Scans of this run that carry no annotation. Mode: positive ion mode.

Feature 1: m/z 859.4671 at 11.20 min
{"ions": [[583.2457,9999],[603.2167,7382],[604.2156,6588],[583.2921,5369],[857.6814,4270],[495.5720,3843],[309.0751,3781],[574.3057,3598],[637.4622,3538],[652.4245,3476],[856.5876,3476],[855.6540,3416],[438.4995,3294],[167.0701,3171],[605.2195,3171],[158.9628,2867],[270.9887,2867],[497.5777,2867],[583.0087,2867],[789.5754,2867],[181.0402,2807],[856.5152,2807]]}

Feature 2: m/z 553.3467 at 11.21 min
{"ions": [[497.2780,9999],[498.2812,3679],[441.2122,1273],[551.3474,839],[550.6284,723],[553.3391,615],[535.5190,600],[442.2188,564],[441.2704,513],[551.6298,405],[451.2209,347],[151.1500,340],[459.3056,333],[540.3423,318],[169.9038,311],[441.7387,311],[538.3550,311],[264.2665,304],[365.1997,304],[173.1408,296],[272.2574,296],[282.2643,296]]}

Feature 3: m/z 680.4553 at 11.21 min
{"ions": [[680.4493,9999],[677.4861,3606],[678.4903,3288],[150.1272,2788],[147.1198,2472],[678.4547,2018],[440.2394,1882],[676.7567,1700],[146.1186,1632],[148.0854,1247],[429.2180,1224],[190.1270,1179],[146.9132,1111],[263.1214,1088],[561.3900,1088],[678.9068,1066],[198.1147,1043],[613.3372,1020],[133.0653,952],[326.1578,952],[418.1583,952],[564.3577,952]]}

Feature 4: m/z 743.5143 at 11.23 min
{"ions": [[743.5043,9999],[709.3849,1274],[190.1189,824],[675.2887,736],[740.5037,692],[739.5427,681],[300.8871,648],[741.4888,648],[699.4071,604],[739.4474,604],[507.4505,582],[540.8796,571],[158.9705,560],[105.0689,549],[164.9223,549],[217.1009,538],[534.3068,527],[546.4339,527],[115.1162,516],[214.1494,516],[731.2662,516],[678.4382,505]]}

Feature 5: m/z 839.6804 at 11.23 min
{"ions": [[773.5178,9999],[839.6711,6772],[774.5263,5600],[611.4575,3039],[837.4787,2932],[291.1961,2093],[493.2767,2026],[837.5724,1639],[775.5159,1427],[292.1990,1173],[585.4489,1173],[795.5073,1000],[796.5381,973],[331.2346,960],[144.9445,947],[612.4650,920],[226.9521,867],[566.8783,853],[583.4395,840],[306.2898,787],[521.3520,773],[158.9630,746]]}

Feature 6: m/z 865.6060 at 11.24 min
{"ions": [[865.6022,9999],[861.6538,959],[337.1061,944],[494.5752,944],[861.5320,929],[861.5873,898],[227.1999,789],[369.2654,759],[860.4777,759],[345.2258,743],[863.6529,743],[426.8387,727],[797.5138,727],[605.2588,712],[532.3513,696],[630.2909,696],[262.2572,681],[345.1667,681],[251.2060,666],[627.4164,666],[528.3640,650],[849.6017,650]]}

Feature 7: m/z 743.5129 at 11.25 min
{"ions": [[743.5071,9999],[164.9205,456],[631.3848,320],[674.4927,262],[741.3769,224],[491.2635,211],[172.0328,207],[305.1768,207],[666.5517,204],[740.5369,197],[520.3127,194],[226.9591,190],[680.4565,180],[335.1916,177],[385.2639,177],[249.1589,173],[741.5722,163],[241.0661,160],[562.4131,160],[679.5089,160],[739.4127,160],[740.9808,160]]}

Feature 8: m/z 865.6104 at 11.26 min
{"ions": [[865.6031,9999],[861.4612,1714],[861.6216,978],[438.5023,747],[861.7036,648],[665.4321,604],[519.1876,571],[605.2278,549],[565.9915,538],[759.3710,527],[862.7468,527],[163.1225,516],[829.1928,516],[174.1378,505],[243.1407,505],[638.6078,505],[612.4536,494],[651.7147,494],[786.6366,483],[786.5250,472],[863.4796,472],[132.0020,450]]}

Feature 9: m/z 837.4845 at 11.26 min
{"ions": [[773.5177,9999],[774.5204,4348],[611.4616,3501],[837.4784,3166],[291.1951,2097],[795.4964,1750],[585.4560,1611],[834.5944,1528],[226.9480,1485],[493.2755,1431],[292.1923,1333],[563.4613,1250],[580.2936,1153],[566.8860,1125],[521.3091,1083],[353.2664,1069],[190.1275,1014],[562.4556,944],[584.4288,944],[771.4946,944],[799.1327,931],[833.6140,931]]}

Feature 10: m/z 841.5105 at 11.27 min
{"ions": [[773.5161,9999],[839.6747,9838],[774.5178,5307],[775.5248,2500],[226.9536,2159],[493.2804,2062],[586.4532,1672],[837.5755,1542],[838.4846,1396],[611.4661,1363],[837.4839,1266],[583.4359,1250],[495.2910,1185],[612.4664,1136],[291.1976,1104],[587.4700,1039],[837.8502,1039],[566.8852,1023],[113.9004,1006],[521.3082,1006],[839.4706,1006],[801.3905,974]]}

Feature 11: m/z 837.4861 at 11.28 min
{"ions": [[773.5159,9999],[837.4818,7016],[611.4658,4336],[226.9543,3720],[612.4796,3364],[291.1909,3056],[585.4482,2228],[774.5132,2228],[142.9401,2157],[583.4276,2085],[566.8987,1682],[494.5590,1634],[373.2329,1611],[771.5121,1588],[493.2820,1540],[834.5773,1470],[230.2280,1422],[613.4812,1398],[259.0801,1374],[833.4720,1351],[549.5235,1279],[586.4552,1279]]}

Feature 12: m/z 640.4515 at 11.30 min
{"ions": [[640.4479,9999],[638.4930,2142],[622.4476,2123],[542.4839,1647],[637.4294,1389],[190.1187,1131],[621.4283,1071],[343.9103,1052],[638.4171,1052],[414.7468,972],[500.3915,952],[571.3144,952],[166.0453,893],[354.2016,893],[355.1972,893],[535.4590,873],[173.1513,853],[278.1469,853],[619.6139,853],[431.2158,814],[441.3665,814],[579.4773,814]]}

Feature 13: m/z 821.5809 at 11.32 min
{"ions": [[821.5719,9999],[819.5738,611],[549.4774,421],[653.4038,421],[817.6853,415],[818.4207,409],[818.6204,409],[519.2764,379],[563.3632,379],[494.5585,326],[362.9211,320],[515.8853,320],[227.2025,314],[818.5576,314],[819.9665,314],[645.4987,308],[693.4344,302],[269.1438,296],[341.1219,296],[819.5411,296],[568.2452,290],[804.9969,290]]}

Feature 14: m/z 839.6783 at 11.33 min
{"ions": [[839.6673,9999],[773.5101,4314],[291.1923,3886],[837.4771,3523],[774.5257,3476],[585.4452,3349],[611.4630,2306],[226.9509,1975],[495.5638,1374],[494.5570,1279],[702.8583,1279],[775.5178,1248],[430.9162,1169],[586.4487,1169],[147.1205,1027],[807.2031,995],[612.4740,964],[836.5665,964],[292.1896,932],[353.2660,932],[771.4952,932],[825.1318,853]]}

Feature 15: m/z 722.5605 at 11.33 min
{"ions": [[722.5514,9999],[719.8131,2771],[685.4325,2754],[720.5262,2125],[680.4453,1683],[686.4346,1683],[226.9538,1344],[395.1823,1241],[719.4738,1207],[653.3964,1190],[605.5415,1139],[650.4581,1105],[283.1474,952],[719.4189,936],[215.0877,901],[373.1641,884],[495.5729,884],[438.4985,833],[123.1142,782],[252.8673,782],[271.1575,782],[331.2339,782]]}

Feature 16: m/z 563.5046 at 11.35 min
{"ions": [[563.5003,9999],[142.9385,3061],[561.4033,2054],[430.9144,1346],[362.9258,1308],[560.5217,1221],[561.4843,988],[561.8699,950],[561.3225,892],[226.9540,775],[560.3897,756],[214.1553,620],[287.1382,601],[226.0885,543],[283.0723,543],[352.2480,523],[278.2403,514],[349.1231,504],[525.3068,504],[363.2443,475],[248.2374,465],[282.3316,455]]}

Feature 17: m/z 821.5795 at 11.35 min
{"ions": [[821.5720,9999],[158.9680,1535],[522.5966,1095],[564.5036,1095],[561.4124,948],[133.0885,915],[310.1296,898],[430.9217,898],[723.5109,833],[523.6076,817],[377.2743,784],[625.5189,768],[515.8866,751],[651.4600,751],[232.9017,735],[313.2671,735],[492.5395,735],[541.3382,735],[570.5261,735],[720.1799,735],[264.0167,719],[291.1911,719]]}

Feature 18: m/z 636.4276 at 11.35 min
{"ions": [[636.4223,9999],[634.4057,2602],[634.4670,1803],[396.2183,1661],[158.9621,1505],[226.9540,1426],[362.9259,1222],[633.4647,1113],[430.9147,1003],[70.9422,940],[633.4305,940],[363.9273,831],[190.1226,799],[571.4676,799],[633.4176,799],[634.8860,784],[191.1357,752],[622.4502,752],[164.9371,737],[571.4010,737],[633.6130,737],[379.1979,721]]}

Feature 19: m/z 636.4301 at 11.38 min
{"ions": [[636.4274,9999],[362.9261,2496],[226.9502,2051],[633.4148,2003],[430.9174,1955],[634.5160,1717],[634.4134,1383],[634.4636,1224],[622.4423,1193],[256.2700,970],[158.9708,938],[340.2155,875],[142.9366,826],[633.4588,810],[461.0010,779],[599.3575,779],[466.3834,731],[632.4164,731],[250.2405,715],[498.8922,715],[380.1906,699],[276.2786,684]]}

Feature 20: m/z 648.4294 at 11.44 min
{"ions": [[648.4262,9999],[646.4080,3144],[579.5045,2237],[396.2219,2125],[645.5309,1926],[646.5347,1756],[173.0996,1615],[383.2280,1615],[153.1340,1587],[395.1810,1557],[438.2297,1557],[646.4918,1473],[452.3308,1445],[645.4108,1416],[273.1457,1388],[248.1690,1304],[439.2301,1304],[577.8567,1304],[147.1212,1274],[190.1251,1274],[394.2060,1218],[645.4715,1218]]}

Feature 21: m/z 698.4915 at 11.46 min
{"ions": [[698.4845,9999],[695.5942,2737],[226.9500,2047],[696.5226,1531],[695.5635,1422],[430.9180,1357],[313.2565,1164],[695.4590,1164],[695.1140,1142],[643.0958,1120],[185.1307,1078],[389.2776,1056],[237.0994,1013],[294.9556,1013],[413.2411,1013],[594.4406,1013],[636.4263,1013],[687.4904,1013],[567.9051,991],[357.3891,970],[495.5634,970],[664.9313,970]]}

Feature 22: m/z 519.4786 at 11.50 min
{"ions": [[519.4711,9999],[517.3645,432],[270.3147,398],[517.5078,309],[268.3029,280],[516.4868,209],[516.3625,174],[438.8021,155],[479.5773,152],[517.0931,150],[453.1622,133],[184.8890,130],[359.7731,130],[517.4470,128],[185.1435,125],[494.9962,125],[455.3168,123],[488.9573,120],[324.4019,115],[441.1815,113],[489.2883,113],[517.4153,110]]}

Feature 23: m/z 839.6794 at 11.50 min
{"ions": [[773.5114,9999],[774.5167,5360],[291.1932,4923],[585.4437,4126],[226.9513,2739],[835.4592,2186],[583.4305,2130],[292.1957,1977],[775.5244,1977],[636.4315,1769],[837.4943,1750],[517.2720,1483],[563.4510,1331],[331.2222,1293],[497.2999,1274],[634.8766,1179],[584.4387,1122],[566.8859,1103],[545.3067,1084],[611.4560,1084],[222.2766,1027],[637.4013,1027]]}

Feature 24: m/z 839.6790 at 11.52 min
{"ions": [[839.6747,9999],[773.5231,2257],[585.4481,2167],[291.1957,2051],[583.4359,1232],[774.5176,1133],[362.9380,935],[835.4310,782],[837.4594,773],[226.9561,746],[586.4533,737],[292.2021,684],[566.8958,674],[836.4647,648],[775.5502,584],[637.4171,566],[837.5895,539],[579.2188,531],[636.4337,531],[142.1244,503],[772.3948,495],[837.4826,495]]}

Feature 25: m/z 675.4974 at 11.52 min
{"ions": [[675.4932,9999],[435.2880,1805],[636.4276,1805],[348.2560,1678],[588.4658,1495],[673.5060,1213],[531.4349,1157],[673.5983,1142],[637.4239,1072],[590.4696,889],[417.2632,818],[672.9234,818],[379.9316,776],[673.4036,776],[421.2340,762],[334.2813,734],[335.2572,734],[494.5789,720],[136.1110,677],[472.4511,677],[657.5406,677],[672.4084,677]]}

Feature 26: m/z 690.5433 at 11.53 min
{"ions": [[690.5374,9999],[623.3936,926],[687.4921,906],[214.1562,878],[688.5691,704],[688.6752,695],[687.5977,665],[688.4490,637],[625.4001,608],[438.5007,588],[688.6021,579],[504.4752,530],[648.4226,521],[449.1748,501],[569.4632,501],[302.7000,492],[405.3030,492],[409.3315,492],[142.9393,482],[687.7495,482],[216.9285,472],[437.2098,463]]}

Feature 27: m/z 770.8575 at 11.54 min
{"ions": [[226.9515,9999],[636.4299,9350],[545.3039,6816],[362.9229,6430],[517.2698,5971],[158.9609,5454],[498.9053,4804],[521.3126,4804],[430.9235,4609],[566.8785,4350],[706.4794,4155],[491.2617,3830],[235.9951,3767],[239.2284,3701],[494.5671,3701],[534.3658,3506],[508.6003,3376],[180.0649,3247],[231.2198,3247],[285.1414,3247],[583.0013,3181],[249.1042,3117]]}

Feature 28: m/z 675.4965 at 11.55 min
{"ions": [[675.4946,9999],[435.2864,3547],[588.4628,1654],[190.1274,1452],[637.4169,1416],[673.5911,1323],[589.4573,1268],[636.4276,1066],[672.3851,1066],[540.8903,1011],[404.9234,992],[137.0370,919],[575.7217,919],[411.6790,901],[672.4427,901],[142.9399,882],[164.9201,864],[673.4259,864],[166.9245,845],[605.4235,845],[606.4021,827],[325.1722,809]]}

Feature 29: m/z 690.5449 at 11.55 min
{"ions": [[690.5447,9999],[687.5895,1373],[646.5204,1286],[623.3986,1228],[647.5239,1127],[650.4386,1127],[620.4173,968],[651.4454,968],[619.4197,896],[673.5211,881],[438.5067,809],[620.3810,809],[226.9552,795],[361.2802,766],[409.4653,708],[223.1696,679],[243.1762,679],[82.9435,665],[115.1168,665],[648.4271,665],[651.3463,665],[686.4241,665]]}

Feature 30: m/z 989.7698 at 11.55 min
{"ions": [[989.7598,9999],[733.5149,2189],[734.5364,1428],[494.5677,1317],[707.5074,1187],[313.2824,1150],[723.5197,1150],[322.1255,983],[987.6903,965],[636.4445,946],[650.4502,909],[725.3354,909],[428.3965,890],[921.6426,872],[396.2999,853],[787.2200,853],[242.9276,835],[288.2319,816],[551.4504,816],[642.4026,816],[569.2175,798],[920.6823,798]]}

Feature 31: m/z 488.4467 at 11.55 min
{"ions": [[488.4434,9999],[486.5020,1656],[485.4085,843],[431.4045,738],[158.9638,693],[485.3252,632],[486.4306,617],[216.9290,587],[282.8281,587],[404.1749,587],[445.2829,587],[401.1719,572],[445.7071,572],[472.4435,572],[439.4774,542],[471.4178,542],[469.8258,527],[485.8178,497],[485.4957,452],[485.4638,406]]}

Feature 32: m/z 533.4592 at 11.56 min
{"ions": [[533.4581,9999],[531.3801,1060],[158.9638,920],[352.3559,623],[475.4155,467],[266.2945,444],[530.5129,405],[147.1530,382],[476.7094,382],[400.3830,374],[391.2767,366],[435.2566,366],[518.5775,359],[226.9586,351],[399.3590,351],[476.2881,351],[487.3132,343],[513.4556,343],[528.8883,343],[194.1972,335],[252.2650,335],[393.2395,335]]}

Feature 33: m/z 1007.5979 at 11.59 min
{"ions": [[939.6031,9999],[940.6000,4619],[941.6106,2079],[494.5628,1861],[659.3532,1549],[1007.5918,1277],[1004.6797,1263],[660.3606,1250],[226.9515,1128],[1005.7021,1046],[496.5739,951],[447.3403,842],[961.5683,801],[495.5584,774],[684.3648,774],[665.4546,720],[267.0364,707],[532.1350,707],[917.7625,707],[287.2209,652],[476.3503,638],[648.4506,638]]}

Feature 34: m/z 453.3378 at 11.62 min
{"ions": [[453.3323,9999],[187.0355,6189],[188.0354,1850],[127.1502,949],[256.2681,900],[283.2615,802],[451.1993,769],[290.1253,753],[385.3058,753],[428.4020,720],[184.8841,704],[450.2576,704],[109.1029,688],[228.2297,688],[383.2421,655],[385.1808,655],[385.2511,638],[402.4259,638],[415.8013,622],[432.8290,589],[388.3980,573],[451.4069,573]]}

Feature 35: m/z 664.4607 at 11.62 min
{"ions": [[664.4512,9999],[662.4420,3576],[438.2247,1634],[661.4388,1315],[362.9290,892],[396.2081,846],[438.5031,777],[265.2854,685],[594.5035,685],[530.4239,674],[541.9487,674],[556.8611,663],[235.2977,629],[421.2445,617],[411.3575,594],[662.9224,583],[644.4430,571],[660.5675,571],[325.1953,560],[342.1816,560],[333.2292,537],[451.2209,537]]}

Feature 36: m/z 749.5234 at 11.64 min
{"ions": [[749.5147,9999],[747.8490,2732],[495.2943,2258],[709.3799,2036],[711.3781,2026],[746.8445,1965],[710.3811,1260],[495.5608,1099],[747.6007,1069],[473.3098,1048],[747.5279,948],[164.9241,696],[664.4581,696],[747.4463,696],[496.2896,676],[712.3840,635],[311.2610,605],[237.2402,585],[681.4381,575],[746.5928,554],[676.4980,514],[713.3806,494]]}

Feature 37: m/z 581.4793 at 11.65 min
{"ions": [[581.4737,9999],[579.4926,1957],[579.3607,1393],[541.3273,1017],[579.4019,1001],[137.1317,861],[353.2735,829],[519.9893,829],[548.3890,814],[158.9645,782],[240.2752,735],[430.9226,735],[564.5471,735],[243.9477,720],[548.3331,720],[282.3179,704],[566.5347,704],[579.6693,688],[535.2751,673],[572.7045,673],[256.2682,626],[578.3954,626]]}

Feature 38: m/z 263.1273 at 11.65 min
{"ions": [[261.1289,9999],[263.1243,7035],[190.9814,817],[261.0724,817],[229.8592,710]]}

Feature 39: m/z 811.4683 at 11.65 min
{"ions": [[811.4612,9999],[291.1932,3437],[583.2511,2976],[809.4426,2788],[555.2192,2641],[226.9489,2138],[557.4213,1656],[585.4491,1300],[530.3232,1257],[808.5475,1111],[211.2151,1090],[512.3574,1090],[362.2811,1069],[242.9230,1027],[251.1995,1027],[495.5601,1027],[585.2405,1027],[584.2601,1006],[275.1646,985],[532.2544,985],[581.2179,985],[350.2018,964]]}

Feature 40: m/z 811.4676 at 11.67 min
{"ions": [[811.4589,9999],[555.2154,1904],[809.5232,1608],[583.2553,1481],[585.4417,1452],[291.1964,1439],[557.4228,1382],[559.4147,1171],[749.5293,1100],[584.2524,945],[605.9395,945],[251.1997,903],[809.4388,889],[294.9384,861],[226.9510,846],[292.2106,832],[164.0004,776],[198.9630,720],[672.9421,720],[678.4331,720],[808.6147,720],[523.4898,691]]}

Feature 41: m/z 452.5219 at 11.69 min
{"ions": [[452.5175,9999],[201.0524,1025],[125.1362,935],[265.2850,935],[214.2479,863],[435.0256,863],[322.3374,809],[99.1153,792],[187.0384,773],[385.3991,773],[450.3354,737],[257.0776,720],[228.2595,701],[190.9783,648],[284.3239,648],[242.2748,629],[369.8996,629],[385.1723,629],[409.4662,629],[450.4988,594]]}

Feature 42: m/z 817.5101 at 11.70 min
{"ions": [[749.5144,9999],[750.5180,4714],[814.6667,2439],[469.2733,2114],[815.6519,1772],[495.5725,1284],[815.5792,1268],[522.5919,1252],[814.4465,1203],[815.5184,1138],[813.6577,1106],[586.4341,1089],[814.5681,1073],[771.5079,1057],[773.7320,1024],[521.3143,992],[683.9033,975],[817.5037,959],[281.1884,943],[114.0572,894],[749.8232,862],[578.8492,829]]}

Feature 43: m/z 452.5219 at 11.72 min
{"ions": [[452.5171,9999],[166.0735,663],[438.0197,594],[111.1117,582],[256.2936,547],[203.9070,536],[275.2602,536],[450.3377,524],[211.2410,512],[436.4842,466],[187.0371,454],[449.2699,454],[362.2355,431],[237.2584,419],[386.1891,419],[449.3604,419],[242.2874,407],[243.2952,407],[450.2997,407]]}

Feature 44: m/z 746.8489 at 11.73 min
{"ions": [[469.2749,9999],[746.8425,8720],[495.2874,7104],[710.3831,5185],[709.3745,4848],[744.8295,4135],[744.5690,3872],[337.2727,3195],[494.5650,2330],[522.3118,2330],[680.4399,2330],[470.2713,2068],[711.3575,2068],[235.1267,1992],[226.9580,1954],[227.1786,1954],[303.1975,1954],[649.5656,1954],[339.8883,1880],[743.6766,1842],[537.0443,1804],[564.3954,1804]]}

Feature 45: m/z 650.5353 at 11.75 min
{"ions": [[650.5294,9999],[648.4221,7045],[226.9633,1609],[647.4387,1493],[282.3141,1194],[447.8969,1161],[648.7521,1094],[220.1023,978],[583.4673,929],[308.2821,912],[301.2125,862],[427.7813,796],[648.1326,779],[158.0236,763],[647.4903,746],[583.5194,713],[635.4934,713],[646.5276,713],[438.2166,680],[619.4321,680],[632.5469,680],[636.4821,680]]}

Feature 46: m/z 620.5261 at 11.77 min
{"ions": [[620.5201,9999],[618.4911,604],[365.1895,556],[352.2404,451],[604.4621,435],[618.8977,411],[604.4131,403],[494.5075,387],[617.4847,387],[151.1529,379],[335.1038,379],[397.2103,379],[577.4879,379],[438.4960,371],[451.3195,371],[539.3128,371],[289.1710,363],[543.4524,363],[553.4258,355],[602.5052,355],[618.4149,355],[280.2560,346]]}

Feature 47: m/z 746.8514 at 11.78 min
{"ions": [[495.2914,9999],[746.8415,6205],[709.3878,3750],[496.2986,2800],[495.5669,1921],[744.5359,1736],[494.2770,1712],[493.2795,1459],[494.5599,1459],[583.3996,1435],[743.4982,1412],[676.4534,1366],[311.2563,1319],[744.8244,1319],[498.3096,1296],[487.2281,1273],[744.6129,1250],[268.8473,1203],[680.5497,1203],[710.3678,1203],[612.6262,1180],[743.6500,1180]]}

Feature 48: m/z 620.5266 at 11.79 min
{"ions": [[620.5233,9999],[618.4147,682],[617.4176,336],[618.5455,325],[340.3646,300],[617.5336,300],[395.1882,267],[226.9527,256],[618.5023,253],[604.4442,231],[362.3501,220],[139.1130,213],[142.9343,198],[603.4056,198],[373.2769,180],[602.4871,180],[420.9008,177],[451.6703,177],[150.0368,173],[210.9293,173],[217.0719,173],[334.2462,173]]}

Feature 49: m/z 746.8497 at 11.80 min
{"ions": [[746.8429,9999],[493.2765,8554],[709.3732,7192],[494.5586,5786],[495.2953,4594],[497.3040,4128],[309.2389,3574],[496.3004,2893],[744.3782,2851],[744.4620,2807],[744.8282,2639],[243.0911,2510],[694.4330,2468],[470.2685,2383],[587.4779,2383],[267.1239,2297],[500.6912,2213],[677.4586,2170],[710.3879,2170],[743.4495,2170],[331.2134,2085],[510.3694,2042]]}

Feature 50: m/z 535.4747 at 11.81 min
{"ions": [[535.4697,9999],[533.4539,389]]}

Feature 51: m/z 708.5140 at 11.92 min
{"ions": [[495.2659,9999],[708.5086,7162],[551.3306,6425],[663.4526,5414],[439.2003,3401],[496.2664,3259],[637.4050,3166],[664.4543,3054],[552.3298,2330],[706.4716,1953],[705.4622,1874],[379.1862,1684],[638.4130,1622],[667.3599,1559],[608.3940,1465],[665.4669,1465],[704.4529,1433],[607.3945,1401],[380.1902,1307],[704.5150,1213],[706.5472,1134],[553.3322,1118]]}

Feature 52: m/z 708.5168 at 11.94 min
{"ions": [[708.5097,9999],[495.2643,7372],[663.4526,5942],[439.2015,3532],[664.4569,3432],[551.3256,3425],[552.3331,2176],[496.2674,1662],[607.3929,1431],[383.1347,1098],[440.2035,966],[637.4059,821],[665.4582,771],[497.2666,752],[705.4857,652],[553.3226,633],[608.3953,608],[705.4211,558],[706.4749,527],[384.1391,521],[663.5203,439],[667.3553,427]]}

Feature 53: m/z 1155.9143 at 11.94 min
{"ions": [[494.5629,9999],[493.4570,9232],[685.4338,8046],[495.5706,4882],[686.4387,3176],[494.4612,2387],[1155.9115,1659],[687.4447,1576],[794.3286,694],[609.4225,682],[342.9481,659],[812.4606,659],[491.3474,635],[495.4670,635],[491.4136,600],[524.7289,600],[362.9559,576],[721.2800,565],[537.8338,553],[811.4424,553],[811.4966,529],[184.8870,518]]}

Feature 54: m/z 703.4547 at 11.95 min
{"ions": [[495.2644,9999],[663.4502,9975],[439.2007,5322],[701.4033,5253],[430.9131,4809],[551.3259,4409],[637.4014,2428],[703.4542,2250],[362.9288,2004],[226.9526,1782],[638.4142,1648],[494.5531,1604],[701.5187,1604],[667.3523,1581],[699.4833,1402],[383.1318,1291],[607.3905,1247],[303.1855,1225],[700.9808,1225],[512.4973,1136],[498.9083,1091],[632.4199,1069]]}

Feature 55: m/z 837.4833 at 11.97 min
{"ions": [[837.4759,9999],[173.0788,4448],[583.2480,2423],[226.9507,1909],[581.2408,1777],[174.1287,1424],[176.1313,1219],[175.1218,1146],[637.3994,984],[790.4814,925],[172.0954,851],[174.0920,778],[835.4567,778],[588.2451,734],[162.9218,705],[329.0242,705],[613.4686,705],[158.0987,676],[634.9771,676],[270.9822,661],[362.9174,646],[394.4664,646]]}

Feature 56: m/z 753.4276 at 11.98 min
{"ions": [[685.4362,9999],[686.4409,6220],[687.4427,2531],[710.3873,2219],[711.3821,1857],[709.3817,1334],[753.4206,956],[712.3810,925],[750.5275,836],[751.5198,748],[94.0650,595],[749.5286,563],[713.4301,450],[676.9914,442],[591.8755,402],[609.9346,378],[498.3206,370],[496.2747,362],[419.2915,354],[567.4805,354],[605.6025,354],[685.7533,354]]}

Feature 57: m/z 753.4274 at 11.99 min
{"ions": [[685.4366,9999],[686.4406,5322],[753.4289,1813],[751.5287,1616],[711.3883,1438],[688.4581,1290],[687.4458,946],[710.3895,867],[712.3740,808],[493.2968,630],[620.4144,630],[749.5258,630],[710.6119,601],[621.4197,532],[544.3539,463],[673.5281,463],[95.0688,453],[257.1750,453],[720.6471,453],[751.6755,443],[362.9308,433],[685.5751,433]]}

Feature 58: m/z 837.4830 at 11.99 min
{"ions": [[837.4760,9999],[173.0779,7255],[175.1239,2236],[226.9520,1817],[291.2003,1587],[301.2190,1529],[270.9867,1255],[176.1417,1125],[581.2255,1125],[583.2495,1097],[686.4390,938],[701.4112,938],[172.0958,895],[323.2798,823],[583.4313,823],[174.1267,808],[120.0669,793],[158.9724,779],[177.1184,750],[585.2520,750],[249.0793,721],[567.9546,721]]}

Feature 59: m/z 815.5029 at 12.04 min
{"ions": [[812.4643,9999],[811.4579,8793],[815.4937,5317],[813.6609,3379],[589.4810,2727],[584.2536,2629],[813.4578,2629],[685.4335,2273],[150.1268,2036],[556.2249,2015],[351.2563,1937],[353.2614,1600],[230.9949,1581],[147.1206,1443],[557.2290,1245],[583.2569,1245],[751.5406,1225],[291.1911,1205],[590.4813,1146],[591.4929,1087],[153.0964,1047],[292.2000,1028]]}

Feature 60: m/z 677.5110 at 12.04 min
{"ions": [[663.4518,9999],[495.2658,6630],[664.4537,4526],[677.5027,4355],[674.4402,3086],[675.4394,2405],[496.2677,2253],[607.3922,2064],[439.2049,2008],[551.3231,1837],[675.5365,1704],[552.3355,1553],[608.5142,1496],[439.2523,1269],[466.5446,1117],[472.8946,1099],[448.2454,1042],[190.0912,1023],[383.1447,985],[450.2321,985],[440.2133,966],[651.9465,966]]}

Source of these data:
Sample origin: Cyanobacteria
Instrument: maXis
Study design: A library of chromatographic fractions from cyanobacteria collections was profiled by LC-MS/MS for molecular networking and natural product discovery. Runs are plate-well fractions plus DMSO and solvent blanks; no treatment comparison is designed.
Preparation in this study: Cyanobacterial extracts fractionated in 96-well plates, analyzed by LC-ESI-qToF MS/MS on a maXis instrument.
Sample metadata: method: LC-ESI-qToF MS/MS, maXis
Dataset: Cyanobacteria
MassIVE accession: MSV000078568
